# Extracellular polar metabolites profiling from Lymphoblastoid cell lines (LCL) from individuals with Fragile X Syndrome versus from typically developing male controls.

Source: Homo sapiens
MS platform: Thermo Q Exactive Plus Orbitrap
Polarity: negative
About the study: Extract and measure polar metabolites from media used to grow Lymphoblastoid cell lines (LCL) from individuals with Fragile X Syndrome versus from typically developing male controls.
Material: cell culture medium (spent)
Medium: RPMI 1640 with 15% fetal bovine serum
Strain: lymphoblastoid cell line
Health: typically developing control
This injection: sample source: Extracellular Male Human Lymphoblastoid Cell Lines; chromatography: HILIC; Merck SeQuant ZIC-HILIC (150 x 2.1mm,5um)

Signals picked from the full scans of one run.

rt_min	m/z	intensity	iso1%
4.30	157.076	8.8e4	-
4.30	92.049	6.3e4	-
4.30	146.046	5.9e4	-
4.30	404.165	5.8e4	-
4.30	109.003	4.7e4	-
4.30	389.091	9.9e4	20
4.32	277.018	2.0e5	13
4.32	433.017	1.2e5	-
4.32	104.016	8.0e4	-
4.32	131.070	7.8e4	-
4.32	109.076	5.3e4	-
4.32	250.066	4.9e4	-
4.35	110.974	3.2e5	-
4.35	88.011	1.5e5	-
4.35	158.081	8.1e4	-
4.35	146.024	4.8e4	-
4.37	255.114	7.5e4	-
4.37	291.099	5.8e4	-
4.37	320.101	5.7e4	-
4.40	463.085	6.1e4	-
4.42	139.014	6.5e4	-
4.42	119.043	6.4e4	-
4.47	220.101	4.5e5	-
4.47	390.029	1.8e5	-
4.47	219.101	5.9e4	-
4.47	143.915	5.2e4	-
4.49	217.108	2.0e5	-
4.49	89.013	1.5e5	-
4.49	725.194	8.7e4	-
4.49	136.014	7.7e4	-
4.49	195.033	6.7e4	-
4.49	227.119	5.6e4	-
4.49	72.008	4.7e4	-
4.50	408.106	1.0e5	-
4.52	281.099	4.1e5	-
4.52	88.039	2.8e5	-
4.52	94.003	2.7e5	-
4.52	117.020	2.5e5	-
4.52	160.062	2.4e5	-
4.52	228.089	2.2e5	-
4.52	178.061	1.6e5	-
4.52	237.089	1.5e5	-
4.52	229.084	1.4e5	-
4.52	193.072	1.4e5	-
4.52	226.073	1.3e5	-
4.52	242.104	1.3e5	-
4.52	227.105	1.2e5	-
4.52	137.046	1.2e5	-
4.52	170.046	1.2e5	-
4.52	205.072	1.1e5	-
4.52	223.073	1.1e5	-
4.52	230.068	1.1e5	-
4.52	79.029	1.1e5	-
4.52	241.084	1.1e5	-
4.52	144.019	9.7e4	-
4.52	187.097	9.4e4	-
4.52	252.100	9.1e4	-
4.52	232.084	9.0e4	-
4.52	221.104	9.0e4	-
4.52	158.054	8.9e4	-
4.52	115.014	8.5e4	-
4.52	149.035	8.4e4	-
4.52	100.003	8.3e4	-
4.52	180.077	8.3e4	-
4.52	253.084	8.2e4	-
4.52	257.116	8.1e4	-
4.52	240.100	7.7e4	-
4.52	282.111	7.5e4	-
4.52	216.052	7.3e4	-
4.52	149.071	6.2e4	-
4.52	220.084	6.0e4	-
4.52	135.038	6.0e4	-
4.52	231.088	5.5e4	-
4.52	281.116	5.5e4	-
4.52	227.068	5.4e4	-
4.52	96.044	5.2e4	-
4.52	112.003	5.2e4	-
4.52	74.992	5.0e4	-
4.52	229.072	4.8e4	-
4.52	227.093	4.6e4	-
4.52	477.982	6.1e4	-
4.52	238.084	5.4e4	-
4.54	146.081	1.5e5	-
4.54	307.127	1.2e5	-
4.54	344.025	1.0e5	-
4.54	84.950	8.6e4	-
4.54	240.085	8.4e4	-
4.54	307.083	5.6e4	-
4.54	400.054	4.7e4	-
4.54	158.126	4.6e4	-
4.56	230.132	8.1e4	-
4.56	307.136	7.9e4	-
4.57	322.077	1.6e5	9
4.57	533.053	5.3e4	-
4.57	387.033	5.1e4	-
4.59	452.030	4.3e5	-
4.59	437.214	1.4e5	-
4.59	215.049	1.2e5	-
4.59	422.003	1.1e5	-
4.59	435.064	8.5e4	32
4.59	231.006	7.4e4	-
4.59	472.983	7.4e4	-
4.59	374.088	6.1e4	-
4.59	310.121	6.0e4	-
4.59	97.057	5.4e4	-
4.59	307.141	5.1e4	-
4.59	351.077	5.0e4	-
4.61	243.081	3.4e5	25
4.61	82.953	2.6e5	-
4.61	155.035	1.4e5	-
4.61	231.141	7.1e4	-
4.61	677.294	7.0e4	-
4.61	158.060	6.5e4	-
4.61	218.068	5.8e4	-
4.61	288.109	5.5e4	-
4.61	103.998	5.4e4	-
4.61	218.094	5.1e4	-
4.61	194.045	5.0e4	-
4.61	305.097	1.4e5	21
4.61	329.094	1.3e5	-
4.61	475.982	9.3e4	-
4.61	480.984	4.6e4	-
4.63	265.075	2.0e5	19
4.63	407.037	1.3e5	27
4.63	478.982	1.2e5	-
4.63	143.035	9.8e4	-
4.63	213.185	7.8e4	-
4.63	108.044	5.2e4	-
4.66	76.778	7.6e4	-
4.66	373.084	2.7e5	-
4.68	137.071	3.4e5	-
4.68	117.019	1.5e5	-
4.68	570.213	1.4e5	35
4.68	323.107	1.2e5	-
4.68	453.024	9.5e4	-
4.68	476.981	8.7e4	-
4.68	187.073	7.4e4	-
4.68	136.998	6.6e4	-
4.68	123.030	6.4e4	-
4.68	137.054	5.6e4	-
4.68	188.082	5.3e4	-
4.68	141.029	5.2e4	-
4.68	82.016	4.9e4	-
4.68	239.068	4.9e4	-
4.71	307.094	2.0e5	-
4.71	526.223	1.2e5	35
4.71	449.033	1.0e5	-
4.71	94.040	9.1e4	-
4.71	208.061	6.0e4	-
4.71	518.128	2.4e5	30
4.71	233.093	1.5e5	-
4.73	686.204	3.9e5	-
4.73	197.075	9.2e4	-
4.73	114.037	5.4e4	-
4.73	616.235	7.3e4	-
4.75	319.598	8.9e4	-
4.75	144.102	8.4e4	-
4.75	261.106	7.2e4	-
4.75	785.128	5.3e4	-
4.76	414.098	9.6e4	-
4.78	687.202	1.3e5	36
4.78	223.073	1.1e5	-
4.78	162.055	9.4e4	-
4.78	95.060	9.4e4	-
4.78	151.006	9.0e4	-
4.78	203.057	8.9e4	-
4.78	149.054	8.9e4	-
4.78	149.035	8.5e4	-
4.78	167.057	8.4e4	-
4.78	132.039	7.7e4	-
4.78	84.019	7.7e4	-
4.78	212.057	6.8e4	-
4.78	93.044	5.5e4	-
4.78	168.040	5.4e4	-
4.78	231.100	5.1e4	-
4.78	122.054	5.1e4	-
4.78	307.141	5.0e4	-
4.78	615.232	1.7e5	-
4.78	607.224	7.9e4	-
4.80	176.071	1.7e5	-
4.80	247.072	9.1e4	-
4.80	163.039	8.6e4	-
4.80	370.108	6.9e4	-
4.80	187.073	5.9e4	-
4.80	342.097	3.9e5	-
4.82	169.061	2.3e5	-
4.82	117.020	2.1e5	-
4.82	147.044	1.9e5	-
4.82	135.044	1.3e5	-
4.82	102.055	1.1e5	-
4.82	176.057	9.9e4	-
4.82	154.061	9.1e4	-
4.82	118.003	8.0e4	-
4.82	164.057	8.0e4	-
4.82	226.035	7.9e4	-
4.82	187.081	7.5e4	-
4.82	160.070	6.8e4	-
4.82	178.073	6.0e4	-
4.85	219.175	5.0e4	-
4.87	196.028	2.1e5	-
4.87	192.048	9.8e4	-
4.87	184.960	7.2e4	-
4.90	243.062	1.6e5	8
4.90	136.890	1.4e5	-
4.90	155.035	1.3e5	-
4.90	211.976	1.0e5	-
4.90	151.061	1.0e5	-
4.90	165.040	8.4e4	-
4.90	201.089	7.3e4	-
4.90	126.055	6.5e4	-
4.90	215.093	5.5e4	-
4.90	197.057	5.4e4	-
4.90	134.054	5.1e4	-
4.90	282.135	5.1e4	-
4.90	327.128	5.1e4	-
4.92	134.893	4.4e5	-
4.92	144.029	2.3e5	-
4.92	117.020	1.7e5	-
4.92	177.041	1.1e5	-
4.92	104.024	1.0e5	-
4.92	316.013	9.0e4	-
4.92	148.062	8.5e4	-
4.92	123.030	7.5e4	-
4.92	72.008	6.7e4	-
4.92	408.142	6.7e4	-
4.92	119.043	6.6e4	-
4.92	217.073	6.6e4	-
4.92	122.071	6.6e4	-
4.92	108.044	5.9e4	-
4.92	219.088	5.7e4	-
4.92	121.059	5.6e4	-
4.92	131.043	5.4e4	-
4.92	141.029	5.3e4	-
4.92	106.043	5.1e4	-
4.92	135.894	5.1e4	-
4.92	306.058	3.2e5	15
4.92	326.125	2.7e5	-
4.94	263.023	3.9e5	10
4.94	100.932	3.7e5	-
4.94	238.002	1.7e5	16
4.94	272.883	1.6e5	-
4.94	281.992	8.3e4	-
4.94	279.083	8.1e4	-
4.94	392.066	7.3e4	-
4.94	212.057	7.0e4	-
4.94	108.032	6.1e4	-
4.94	101.932	4.8e4	-
4.95	385.071	1.4e5	25
4.97	115.919	3.5e5	-
4.97	220.007	1.0e5	-
4.97	143.915	6.9e4	-
4.97	204.064	6.9e4	-
4.97	196.903	6.8e4	-
4.97	162.893	6.2e4	-
4.97	115.002	6.2e4	-
4.97	238.870	5.8e4	-
4.97	110.999	5.6e4	-
4.97	103.998	5.5e4	-
4.97	263.997	6.3e4	-
4.99	245.078	2.7e5	-
4.99	114.933	1.7e5	-
4.99	99.924	1.5e5	-
4.99	351.133	1.2e5	32
4.99	169.051	1.2e5	-
4.99	118.926	1.1e5	-
4.99	96.976	8.8e4	-
4.99	130.050	8.3e4	-
4.99	410.157	6.7e4	17
4.99	139.014	6.5e4	-
4.99	170.996	6.5e4	-
4.99	165.068	6.3e4	-
4.99	338.037	6.0e4	-
4.99	166.075	6.0e4	-
4.99	116.049	5.5e4	-
4.99	132.922	5.4e4	-
4.99	138.019	5.3e4	-
5.00	379.097	1.3e5	-
5.01	117.927	3.9e5	-
5.01	195.905	2.3e5	-
5.01	150.022	1.8e5	-
5.01	308.074	1.7e5	-
5.01	249.049	1.7e5	-
5.01	116.070	1.3e5	-
5.01	300.039	1.1e5	5
5.01	240.870	1.0e5	-
5.01	249.948	8.9e4	-
5.01	239.997	7.1e4	-
5.01	136.014	6.1e4	-
5.01	114.055	6.1e4	-
5.01	136.998	6.0e4	-
5.01	180.066	5.2e4	-
5.04	192.066	9.8e4	-
5.04	172.957	8.1e4	-
5.04	192.911	7.7e4	-
5.04	442.111	4.6e4	-
5.06	288.986	8.6e4	-
5.06	256.028	7.2e4	-
5.06	234.872	6.2e4	-
5.06	122.023	5.5e4	-
5.06	135.944	4.9e4	-
5.09	117.020	1.7e5	-
5.09	270.975	9.9e4	-
5.09	231.006	8.0e4	-
5.09	237.871	7.6e4	-
5.09	192.997	6.0e4	-
5.09	236.870	5.9e4	-
5.11	126.030	9.4e4	-
5.11	213.185	6.2e4	-
5.11	239.871	5.2e4	-
5.11	228.931	5.0e4	-
5.13	248.150	9.1e4	-
5.13	229.109	4.6e4	-
5.16	157.012	1.3e5	-
5.18	243.968	1.6e5	-
5.18	641.211	7.5e4	-
5.18	265.121	6.3e4	-
5.18	232.120	6.1e4	-
5.20	187.048	4.3e5	-
5.20	172.097	2.8e5	-
5.20	189.057	2.7e5	-
5.20	74.992	1.3e5	-
5.20	78.965	8.9e4	-
5.20	269.979	6.0e4	-
5.23	115.019	2.5e5	-
5.23	97.057	2.1e5	-
5.23	76.003	1.2e5	-
5.23	509.648	1.0e5	-
5.23	228.205	6.2e4	-
5.25	245.895	3.8e5	2
5.25	113.034	2.0e5	-
5.25	134.071	1.8e5	-
5.25	224.094	1.6e5	-
5.25	96.008	1.5e5	-
5.25	226.083	1.3e5	-
5.25	229.084	1.3e5	-
5.25	213.077	9.3e4	-
5.25	264.101	8.5e4	-
5.25	253.121	8.0e4	-
5.25	222.078	7.3e4	-
5.25	234.099	6.1e4	-
5.25	308.127	5.8e4	-
5.25	274.094	5.8e4	-
5.25	308.998	5.3e4	-
5.25	256.084	5.1e4	-
5.26	272.020	7.3e4	-
5.28	171.946	3.3e5	-
5.28	238.870	7.2e4	-
5.28	234.956	6.4e4	-
5.28	250.145	5.6e4	-
5.28	233.154	5.6e4	-
5.28	221.012	2.9e5	6
5.30	188.049	1.4e5	-
5.30	236.079	5.0e4	-
5.32	92.031	1.8e5	-
5.32	355.136	1.3e5	-
5.32	112.984	1.3e5	-
5.32	401.899	6.4e4	-
5.35	130.080	1.6e5	-
5.35	157.086	1.4e5	-
5.35	146.045	1.0e5	-
5.35	278.048	6.1e4	-
5.35	279.883	5.0e4	-
5.37	198.904	2.7e5	-
5.37	311.999	1.3e5	-
5.37	231.943	8.7e4	-
5.37	268.105	4.8e4	-
5.39	93.008	4.3e5	-
5.39	100.932	3.0e5	-
5.39	228.089	2.4e5	-
5.39	111.055	2.2e5	-
5.39	73.028	2.0e5	-
5.39	97.039	2.0e5	-
5.39	117.020	1.7e5	-
5.39	101.023	1.4e5	-
5.39	159.918	1.4e5	-
5.39	188.057	1.4e5	-
5.39	84.008	1.4e5	-
5.39	171.102	1.3e5	-
5.39	240.089	1.1e5	-
5.39	102.055	9.2e4	-
5.39	222.063	8.3e4	-
5.39	126.030	7.9e4	-
5.39	273.076	7.7e4	-
5.39	294.111	7.6e4	-
5.39	226.109	7.1e4	-
5.39	221.068	6.7e4	-
5.39	314.990	6.3e4	10
5.39	267.110	6.1e4	-
5.39	285.110	5.8e4	-
5.39	231.088	5.5e4	-
5.39	279.085	4.7e4	-
5.39	236.078	4.7e4	-
5.42	130.091	3.6e5	-
5.42	162.913	3.1e5	-
5.42	95.024	2.6e5	-
5.42	132.090	2.1e5	-
5.42	116.920	1.2e5	-
5.42	97.057	1.2e5	-
5.42	116.070	9.2e4	-
5.42	276.039	6.7e4	-
